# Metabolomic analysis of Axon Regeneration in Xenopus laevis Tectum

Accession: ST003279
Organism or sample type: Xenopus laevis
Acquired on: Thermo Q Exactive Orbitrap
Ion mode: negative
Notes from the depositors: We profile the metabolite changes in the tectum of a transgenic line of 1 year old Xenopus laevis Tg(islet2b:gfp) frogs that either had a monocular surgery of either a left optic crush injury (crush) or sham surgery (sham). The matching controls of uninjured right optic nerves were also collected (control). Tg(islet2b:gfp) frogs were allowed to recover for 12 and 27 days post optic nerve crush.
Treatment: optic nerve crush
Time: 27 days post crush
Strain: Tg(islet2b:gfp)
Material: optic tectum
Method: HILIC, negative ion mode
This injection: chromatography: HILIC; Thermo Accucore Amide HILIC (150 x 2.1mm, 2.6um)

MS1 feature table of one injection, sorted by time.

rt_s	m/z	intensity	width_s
229	142.8957	3.3e5	7
229	177.8649	3.0e5	13
229	176.8166	2.8e5	14
229	201.1223	2.8e5	24
229	225.7955	2.6e5	13
229	165.0004	2.0e5	7
229	68.9944	1.9e5	30
229	158.8458	1.8e5	13
229	228.9939	1.7e5	36
229	157.8716	1.5e5	14
229	264.1356	1.4e5	19
229	181.8601	1.1e5	9
229	144.9424	1.1e5	13
229	144.8939	1.0e5	6
229	180.8124	1.0e5	12
229	194.9238	9.4e4	15
229	125.8981	9.4e4	14
229	119.9927	8.6e4	17
229	126.8799	8.4e4	7
229	139.0010	7.9e4	7
229	232.7640	7.8e4	8
229	194.9881	7.3e4	52
229	128.0172	4.9e4	17
229	139.8959	4.9e4	9
229	778.5611	4.0e4	7
230	91.0952	1.3e5	20
230	181.0361	8.7e4	13
230	128.0342	8.4e4	23
230	525.2820	8.1e4	21
230	87.7149	7.5e4	12
231	180.8990	3.2e5	14
231	135.9700	1.2e5	12
231	113.0233	9.8e4	15
231	789.4753	9.1e4	13
231	161.8749	8.0e4	15
231	203.9468	6.9e4	16
232	185.8651	2.5e5	19
232	172.8672	2.0e5	12
232	421.2270	2.0e5	17
232	241.8989	2.0e5	5
